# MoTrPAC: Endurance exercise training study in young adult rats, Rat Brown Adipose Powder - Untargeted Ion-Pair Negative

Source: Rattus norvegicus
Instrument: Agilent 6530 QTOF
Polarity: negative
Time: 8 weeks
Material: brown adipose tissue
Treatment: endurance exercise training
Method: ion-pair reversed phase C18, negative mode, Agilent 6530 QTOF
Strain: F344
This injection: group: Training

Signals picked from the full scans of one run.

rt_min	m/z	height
0.23	478.973	2.9e3
0.25	362.292	2.7e3
0.36	119.036	3.9e3
0.40	478.978	2.4e3
0.45	545.009	2.6e3
0.45	192.962	2.5e3
0.45	638.957	2.5e3
0.46	370.917	3.2e3
0.50	532.926	3.4e3
0.50	458.971	2.8e3
0.51	545.002	2.7e3
0.55	530.906	2.4e3
0.56	442.972	2.3e3
0.58	662.987	2.6e3
0.60	558.961	3.7e3
0.68	558.954	3.1e3
0.73	634.884	3.1e3
0.75	618.921	3.0e3
0.76	452.913	3.2e3
0.83	358.964	3.0e3
0.85	574.952	4.1e3
0.90	442.969	2.4e3
0.91	640.951	2.8e3
0.91	546.988	2.5e3
0.93	528.908	2.4e3
0.98	376.985	7.6e3
1.00	143.990	1.2e4
1.00	504.992	9.8e3
1.00	127.001	7.6e3
1.00	285.025	6.1e3
1.01	668.996	9.3e3
1.01	684.969	8.7e3
1.01	602.966	6.9e3
1.01	1132.944	6.8e3
1.03	1050.959	6.1e3
1.06	936.947	6.1e3
1.06	1100.957	5.8e3
1.06	674.958	5.2e3
1.06	389.041	4.6e3
1.06	1116.945	4.5e3
1.06	1110.975	3.5e3
1.08	1163.954	7.0e3
1.08	929.996	5.6e3
1.08	1058.480	3.5e3
1.08	967.991	3.2e3
1.08	1000.447	3.1e3
1.08	1045.022	2.9e3
1.08	406.015	2.9e3
1.08	984.471	2.9e3
1.10	1088.873	1.1e4
1.10	1074.953	1.0e4
1.10	826.880	9.3e3
1.10	910.885	9.0e3
1.10	1171.940	8.9e3
1.10	1180.930	8.9e3
1.10	1000.941	8.5e3
1.10	1131.945	8.3e3
1.10	1089.938	7.9e3
1.10	1155.956	7.7e3
1.10	1114.963	7.7e3
1.10	991.954	7.7e3
1.10	1090.871	7.6e3
1.10	1073.958	7.6e3
1.10	730.899	7.3e3
1.10	798.931	7.2e3
1.10	1098.922	7.1e3
1.10	1032.959	7.0e3
1.10	548.914	6.9e3
1.10	1130.943	6.9e3
1.10	1048.938	6.6e3
1.10	1081.951	6.6e3
1.10	1006.868	6.4e3
1.10	254.975	6.3e3
1.10	1123.454	6.2e3
1.10	1179.933	6.2e3
1.10	618.945	5.9e3
1.10	227.108	5.9e3
1.10	983.969	5.9e3
1.10	1007.933	5.8e3
1.10	716.926	5.6e3
1.10	1065.972	5.5e3
1.10	1196.963	5.5e3
1.10	1139.433	5.4e3
1.10	1187.922	5.4e3
1.10	1132.446	5.3e3
1.10	999.947	5.2e3
1.10	950.955	5.2e3
1.10	1186.855	5.2e3
1.10	158.994	5.1e3
1.10	669.083	5.0e3
1.10	1041.450	5.0e3
1.10	1076.901	4.9e3
1.10	1146.923	4.9e3
1.10	1016.914	4.9e3
1.10	1172.448	4.8e3
1.10	1097.928	4.7e3
1.10	1164.455	4.6e3
1.10	685.058	4.6e3
1.10	1025.470	4.5e3
1.10	1083.959	4.4e3
1.10	849.067	4.3e3
1.10	1090.440	4.2e3
1.10	994.893	4.2e3
1.10	646.895	4.1e3
1.10	452.933	3.9e3
1.10	814.905	3.9e3
1.10	587.077	3.8e3
1.10	783.033	3.8e3
1.10	963.017	3.5e3
1.10	1075.464	3.5e3
1.10	701.031	3.5e3
1.10	1198.469	3.4e3
1.10	934.978	3.3e3
1.10	505.073	3.3e3
1.10	1066.475	3.2e3
1.10	571.103	3.1e3
1.10	1116.466	3.1e3
1.10	603.052	2.9e3
1.11	765.985	1.2e4
1.11	668.005	6.9e3
1.11	865.039	4.4e3
1.11	1107.470	3.2e3
1.11	947.045	3.2e3
1.13	1098.984	5.5e3
1.13	1189.472	3.5e3
1.13	881.017	3.3e3
1.15	1059.043	1.1e4
1.15	1141.045	6.5e3
1.15	168.072	4.0e3
1.15	799.014	3.3e3
1.15	340.057	2.8e3
1.18	234.977	1.2e4
1.18	116.929	9.8e3
1.18	87.046	3.0e3
1.21	161.046	5.9e3
1.21	74.025	5.0e3
1.21	87.010	3.6e3
1.23	573.221	1.2e4
1.23	345.143	1.0e4
1.23	306.167	1.0e4
1.23	375.154	9.2e3
1.23	254.088	7.9e3
1.23	268.105	7.0e3
1.23	150.079	6.5e3
1.23	284.099	5.9e3
1.23	127.052	4.3e3
1.25	535.142	1.1e4
1.25	1167.287	1.1e4
1.25	750.199	7.2e3
1.25	765.226	5.9e3
1.25	787.171	5.7e3
1.25	596.165	4.3e3
1.25	978.281	3.8e3
1.25	653.122	3.6e3
1.25	528.106	3.4e3
1.25	853.267	3.1e3
1.26	1096.223	1.1e4
1.26	339.064	1.0e4
1.26	1015.253	6.5e3
1.26	508.125	6.1e3
1.26	966.133	6.0e3
1.26	875.215	5.3e3
1.26	912.185	4.6e3
1.26	1103.296	4.4e3
1.26	1125.248	3.8e3
1.26	459.140	3.0e3
1.26	903.151	3.0e3
1.26	778.135	2.9e3
1.26	81.955	2.9e3
1.26	646.047	2.8e3
1.26	503.049	2.4e3
1.28	616.130	1.2e4
1.28	866.158	8.5e3
1.28	741.145	8.2e3
1.28	873.229	5.7e3
1.28	1123.260	5.6e3
1.28	111.948	4.8e3
1.28	101.025	3.5e3
1.28	748.215	3.1e3
1.28	299.108	2.6e3
1.28	432.128	2.5e3
1.28	113.025	2.4e3
1.30	845.176	7.3e3
1.30	720.162	7.2e3
1.30	304.072	7.2e3
1.30	521.034	4.9e3
1.30	108.013	2.9e3
1.30	411.986	2.6e3
1.31	118.052	1.2e4
1.31	768.262	1.1e4
1.31	1018.289	8.8e3
1.31	769.279	7.5e3
1.31	466.125	7.4e3
1.31	271.005	7.2e3
1.31	595.148	6.2e3
1.31	286.061	6.2e3
1.31	278.982	6.0e3
1.31	298.115	5.2e3
1.31	174.089	4.5e3
1.31	767.244	4.4e3
